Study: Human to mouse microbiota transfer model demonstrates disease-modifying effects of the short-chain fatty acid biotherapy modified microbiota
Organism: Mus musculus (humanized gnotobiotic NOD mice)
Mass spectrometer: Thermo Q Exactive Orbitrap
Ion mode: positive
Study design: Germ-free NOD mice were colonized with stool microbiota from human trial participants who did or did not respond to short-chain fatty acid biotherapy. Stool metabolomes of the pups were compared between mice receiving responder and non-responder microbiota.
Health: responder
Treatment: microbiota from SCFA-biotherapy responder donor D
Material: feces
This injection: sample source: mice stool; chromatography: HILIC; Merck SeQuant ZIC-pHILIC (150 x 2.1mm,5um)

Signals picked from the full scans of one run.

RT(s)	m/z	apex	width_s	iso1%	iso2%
797	258.1091	6.7e6	20	-	-
798	203.1397	1.6e7	17	11	-
798	217.1553	1.2e7	18	-	-
799	176.0923	6.5e7	19	7	1
800	246.1090	1.2e7	19	10	-
800	315.1554	7.5e6	19	-	-
801	205.0826	1.3e7	17	9	-
802	246.1818	7.9e6	18	14	-
803	337.1375	7.3e6	17	19	-
804	262.1405	5.8e6	17	-	-
805	319.1005	5.2e6	48	14	-
807	259.1292	8.9e6	37	-	-
808	255.1458	5.2e6	19	15	12
809	260.1245	2.1e7	37	12	-
810	323.1831	1.0e7	23	17	-
810	442.2706	6.4e6	49	-	-
813	286.1403	1.5e7	21	12	-
816	304.1500	1.1e7	24	14	-
816	277.1398	6.3e6	28	-	-
816	239.1396	5.4e6	16	13	-
817	342.1664	6.3e6	20	-	-
818	365.1823	3.2e7	17	20	4
822	130.0866	5.2e6	23	-	-
823	168.0772	2.7e8	17	8	1
823	162.0766	1.1e7	32	6	-
823	140.0346	8.1e6	30	-	-
823	248.1245	6.4e6	16	-	-
824	147.0226	7.9e6	18	-	-
824	283.1410	5.6e6	23	12	-
829	264.0719	5.3e6	19	10	-
830	241.1301	2.1e7	15	9	-
830	286.0539	5.2e6	22	-	-
831	205.1189	1.1e7	17	10	-
832	90.0551	6.3e6	5	-	-
833	294.1064	5.7e6	15	-	-
835	132.1022	6.7e6	17	7	-
836	272.1246	1.5e8	17	12	2
836	274.1879	1.9e7	17	12	-
839	90.0551	1.0e7	13	4	-
841	104.0708	3.2e7	16	4	-
844	246.1818	2.0e7	16	11	-
844	176.0923	7.1e6	38	-	-
845	258.1102	1.3e7	16	10	-
846	246.1088	5.1e6	19	-	-
848	205.0825	1.4e7	17	8	-
850	219.1345	7.1e6	16	13	-
852	269.1137	8.1e6	15	19	-
852	297.1450	6.5e6	15	16	-
852	146.0815	6.1e6	20	-	-
854	277.1399	5.5e6	16	-	-
855	291.1555	2.1e7	16	14	-
856	273.1449	7.7e6	16	13	-
859	269.1501	7.2e6	21	14	-
859	174.0879	6.9e6	18	-	-
860	239.1396	7.3e6	16	-	-
860	276.1431	5.5e6	19	-	-
866	132.0659	5.4e7	15	6	-
866	190.0716	4.5e7	16	9	1
866	212.0537	6.8e6	27	12	-
866	256.0932	2.4e7	15	10	-
868	307.1504	1.4e7	23	16	-
868	172.0609	5.6e6	21	-	-
869	159.0768	8.2e6	16	7	-
869	356.1817	7.0e6	16	20	-
871	120.0657	7.9e7	17	5	1
871	102.0551	8.0e6	13	-	-
872	217.1300	2.2e7	15	9	-
872	229.1299	1.3e7	30	9	-
873	156.0771	1.9e8	18	7	1
875	198.0978	1.0e7	26	8	-
875	252.1083	6.5e6	47	-	-
876	110.0714	1.1e7	17	-	-
876	316.1503	5.5e6	16	-	-
877	132.0770	1.4e8	15	4	-
877	302.1351	1.9e7	20	14	-
877	230.1136	5.5e6	14	-	-
880	225.1239	1.9e7	14	11	-
881	129.0661	6.4e7	14	6	-
883	134.0814	9.7e6	19	8	-
883	298.1766	6.9e6	41	-	-
884	189.1239	7.8e7	16	10	1
885	229.1188	5.7e7	79	10	-
885	175.0718	4.2e7	18	-	-
887	90.0551	7.8e7	15	4	-
890	145.0975	1.4e7	18	5	-
891	274.1402	1.0e7	18	12	-
894	148.0607	3.7e8	17	6	-
894	299.1606	2.4e7	15	16	-
894	227.1396	7.7e6	20	13	-
895	358.2090	6.1e6	18	20	-
897	219.0981	7.6e6	19	10	-
898	357.1658	8.3e6	16	-	-
899	276.1195	3.6e7	17	12	-
899	175.1082	9.3e6	15	11	-
901	273.1563	1.0e7	17	9	-
901	190.1192	9.2e6	15	8	-
902	147.0768	3.4e8	15	6	1
902	130.0502	1.8e8	18	5	1
902	146.0928	1.5e8	14	-	-
902	154.0876	1.2e7	14	-	-
903	240.1349	8.6e6	20	-	-
905	271.1294	9.9e6	16	-	-
905	169.0589	5.8e6	13	-	-
906	285.1201	1.1e7	16	14	-
906	147.0958	8.6e6	15	-	-
907	203.0533	1.5e7	22	-	-
908	245.1138	7.6e6	27	12	-
912	255.1344	6.5e7	14	13	2
913	371.2295	8.8e6	15	17	-
913	320.1456	6.4e6	15	15	-
916	134.0451	3.2e7	15	-	-
916	118.0971	6.6e6	6	-	-
918	118.0951	6.6e6	16	-	-
919	307.1504	6.0e6	19	19	-
920	329.1735	5.9e6	18	-	-
921	118.0864	8.4e8	16	6	-
922	338.1832	5.1e6	23	-	-
923	101.0599	8.5e7	16	6	-
923	100.0758	4.0e7	16	-	-
924	118.0788	5.8e6	19	-	-
926	104.0707	1.1e7	15	-	-
927	203.1145	1.1e7	15	9	-
928	126.0222	7.0e7	17	2	-
928	212.1218	1.2e7	16	-	-
930	303.1305	1.6e7	19	14	7
930	148.0972	1.1e7	16	8	-
930	310.1766	6.0e6	21	-	-
931	438.1723	7.9e6	18	18	-
932	146.0816	8.1e6	26	7	-
932	321.1292	7.8e6	14	13	-
934	272.1360	1.5e7	17	11	-
935	219.0272	8.0e6	14	10	8
939	330.2029	1.3e7	15	19	-
940	434.1899	9.5e7	31	-	-
940	436.1857	9.1e6	31	-	-
943	435.1927	2.0e7	31	-	-
944	398.1331	5.4e6	14	-	-
945	164.0923	8.5e6	15	8	-
946	134.0815	5.5e7	14	6	1
951	371.1819	7.6e6	16	-	-
951	399.1453	7.3e6	18	-	-
951	159.0769	6.9e7	15	7	1
952	176.1035	1.9e8	15	7	1
953	214.0595	3.6e7	16	7	7
953	192.1601	1.3e7	17	10	-
956	106.0501	2.5e7	14	4	-
957	246.1566	3.0e7	26	9	-
961	315.1555	2.0e7	26	19	-
961	360.1506	8.8e6	40	-	-
962	288.0941	7.9e6	78	13	-
962	276.1671	6.7e6	17	13	-
963	281.1502	7.6e6	16	-	-
963	381.0800	7.1e6	40	-	-
963	218.1505	3.1e7	18	10	-
973	407.2295	5.3e6	17	-	-
974	134.0815	3.4e7	14	5	-
974	338.1834	5.3e6	15	16	-
975	116.0709	8.0e6	15	6	-
975	204.0985	6.6e6	24	-	-
976	329.1571	1.0e7	41	-	-
977	334.1615	7.2e6	22	18	-
978	263.0136	6.3e6	15	-	-
979	241.0316	1.3e8	15	7	9
979	278.9875	3.6e7	15	8	15
982	301.1512	8.4e6	31	13	-
983	316.9436	5.5e6	16	9	-
985	383.2294	2.1e7	17	23	4
991	148.0972	5.3e6	53	-	-
992	297.1450	2.5e7	16	17	3
992	263.1608	8.4e6	18	11	-
993	276.1196	7.3e6	39	11	-
994	369.2138	1.7e7	17	19	2
997	94.9298	7.1e6	48	-	-
1007	176.8759	9.6e6	41	-	-
1007	403.2557	5.3e6	17	24	-
1008	202.1319	2.2e7	16	3	-
1008	391.1713	1.1e7	18	20	3
1010	219.1345	2.8e7	14	11	-
1012	247.1407	1.6e7	14	10	-
1012	250.0515	8.0e6	88	-	-
1014	232.1410	1.6e7	20	9	-
1019	584.1598	6.2e6	30	23	-
1020	291.1672	9.8e6	15	14	-
1020	249.1451	6.5e6	26	11	-
1022	399.2246	8.4e6	18	-	-
1025	187.1448	1.1e7	26	11	-
1028	319.1618	1.1e7	17	16	-
1028	349.1360	7.1e6	16	17	-
1029	257.1502	7.3e6	34	15	-
1048	216.1475	6.7e6	17	21	-
1049	309.1662	8.5e6	24	14	-
1049	329.1573	7.9e6	16	14	10
1058	263.1606	1.8e7	54	-	-
1061	205.1189	4.5e7	14	10	1
1062	267.1707	2.4e7	40	14	-
1062	321.1773	6.5e6	13	18	-
1070	260.0534	5.7e6	14	9	-
1085	148.1335	5.0e8	24	8	-
1089	201.9844	1.2e7	15	-	-
1094	246.1817	1.3e7	32	13	-
1103	337.1722	1.4e7	19	15	2
1105	238.1555	8.6e6	67	-	-
1107	375.2255	5.4e6	15	20	-
1108	188.1162	1.2e7	16	20	-
1116	247.1658	1.4e7	22	12	-
1119	124.0872	2.3e7	34	-	-
1127	159.1497	1.7e7	30	9	-
1142	133.0975	6.2e6	36	-	-
1145	351.1766	9.7e6	20	18	3
1171	226.1555	4.2e7	31	11	1
1178	315.1708	7.0e6	35	-	-
1187	373.2338	5.7e6	438	-	-
1188	212.1399	8.9e7	27	10	-
1188	237.1603	2.1e7	41	-	-
1188	195.1134	1.1e7	27	11	-
1188	227.1760	1.0e7	375	-	-
1188	188.1763	8.8e6	337	-	-
1197	375.1918	2.1e7	26	23	-
1198	144.6181	2.2e7	18	2	-
1198	288.2286	8.0e6	18	-	-
1199	341.2074	6.6e6	19	20	5
1205	252.1711	7.7e6	23	-	-
1206	145.1339	7.9e7	26	8	-
1206	357.1774	1.3e7	19	18	-
1207	274.2130	7.3e6	15	15	-
1210	137.6102	4.2e7	9	1	-
1210	179.0926	8.4e6	14	16	-
1210	206.1393	8.1e6	26	13	-
1210	138.1120	5.5e6	10	-	-
1218	309.1659	8.9e6	40	-	-
1220	340.2599	4.5e7	222	40	-
1220	151.6477	8.1e6	4	-	-
1220	282.1816	5.1e6	19	18	-
1221	294.1813	5.3e6	18	-	-
1223	151.6763	5.3e6	8	-	-
1226	151.6259	2.8e9	15	17	-
1226	302.2441	3.9e7	15	15	-
1227	243.1705	6.3e6	17	-	-
1228	151.6132	2.4e7	15	17	-
1228	151.6004	1.0e7	4	-	-
1231	145.1199	1.1e7	15	-	-
1232	253.1551	9.8e6	21	15	-
1232	151.6497	7.0e6	9	-	-
1233	144.6180	6.8e7	15	2	-
1238	219.1708	1.9e7	15	12	-
1239	104.1071	2.0e8	19	6	-
1239	257.1500	9.1e6	19	-	-
1239	223.1446	6.4e6	20	14	-
1240	238.1553	9.0e6	35	-	-
1241	367.2343	6.3e6	14	20	-
1244	175.1446	1.7e7	14	9	-
1246	358.1977	9.7e6	27	-	-
1246	401.2510	6.6e6	10	20	-
1247	131.1182	5.8e7	20	-	-
1250	203.1509	6.9e7	15	8	-
1250	114.0916	1.0e7	20	8	-
1250	265.1764	5.2e6	20	-	-
1251	357.2251	6.4e6	11	16	-
1251	116.1072	6.1e6	22	8	-
1254	328.1871	2.9e7	18	16	2
1255	391.1868	1.3e7	17	21	4
1255	298.1886	9.4e6	14	14	5
1255	414.2029	9.1e6	25	29	-
1255	401.2410	6.3e6	9	16	-
1255	205.1553	3.4e7	14	10	1
1257	353.2187	1.7e7	12	17	-
1258	383.2290	8.6e6	12	-	-
1260	137.6102	9.0e6	13	-	-
1261	447.2570	1.3e7	13	23	4
1262	400.2082	1.0e7	16	22	-
1262	388.2082	7.8e6	12	21	-
1263	189.1603	2.3e8	12	9	1
1264	329.2187	7.0e7	11	17	2
1267	313.1763	7.3e6	16	-	-
1272	239.1395	5.0e7	15	13	1
1272	213.1240	3.6e7	18	11	-
1272	344.1820	1.8e7	15	18	-
1272	243.1345	9.8e6	30	13	-
1272	265.1121	6.1e6	39	-	-
1272	311.1606	6.0e6	16	20	-
1273	365.1824	1.3e7	20	19	-
1273	305.1612	6.5e6	16	17	-
1278	314.1715	1.5e7	12	17	1
1280	434.2141	1.2e7	12	21	4
1282	299.1606	4.7e7	14	16	2
1282	260.1974	1.2e7	13	13	-
1286	333.1660	2.2e7	18	15	-
1286	363.1766	1.0e7	16	18	-
1286	133.0975	9.9e6	13	5	-
1287	246.1817	6.7e7	13	12	1
1287	273.1447	1.3e7	17	10	-
1287	116.0708	6.0e6	13	-	-
1291	289.1515	5.6e6	18	-	-
1294	303.1554	5.3e7	14	15	-
1296	319.1617	6.2e7	19	14	3
1302	161.1289	2.5e7	14	7	1
1306	180.0872	7.4e6	34	-	-
1316	349.1610	1.2e7	18	17	-
1316	229.1189	6.2e6	22	-	-
1318	319.1486	3.7e7	16	16	2
1324	199.1084	5.9e6	19	-	-
1326	185.1403	6.0e6	21	9	-
1327	337.1720	7.1e6	15	15	-
1329	319.1631	7.7e6	21	-	-
1331	147.1131	2.6e8	15	7	-
1331	130.0866	7.8e7	15	6	-
1332	191.1032	5.4e6	15	-	-
1333	169.0952	7.9e6	17	7	-
1404	175.1353	5.7e6	24	-	-
1404	175.1069	5.3e6	24	-	-
1406	175.1194	7.0e8	24	6	-
1406	176.1162	6.9e6	25	-	-
1406	386.2072	6.3e6	24	-	-
1407	219.1093	8.4e6	21	-	-
1408	175.1036	6.2e6	20	5	-
1411	185.1277	8.5e6	24	-	-
1432	123.0555	6.9e6	48	-	-
1433	255.0980	1.7e7	47	13	2
1440	132.1135	1.9e7	29	-	-
1440	115.0868	5.6e6	30	6	-
1552	137.0713	5.4e6	55	-	-
1632	212.0956	9.1e7	256	8	4
1647	239.1284	1.1e7	25	16	-
1648	276.1963	4.7e7	26	19	-
1648	163.0758	9.0e6	22	12	-
1648	158.1544	5.2e6	21	17	-
1649	200.2015	7.0e6	18	-	-
1650	227.1759	1.0e8	35	13	1
1650	454.3476	5.4e7	67	17	2
1651	471.3743	1.1e7	62	-	-
1655	453.3444	2.0e8	67	-	-
1655	679.5120	6.9e7	66	40	10
1655	470.3710	4.0e7	62	-	-
1655	696.5388	8.8e6	59	47	-
1659	341.2628	3.5e7	66	-	-
1659	276.7285	5.4e6	80	-	-
1661	340.2598	3.6e8	66	42	-
1662	341.7643	6.4e6	61	-	-
1664	453.8458	6.7e6	61	-	-
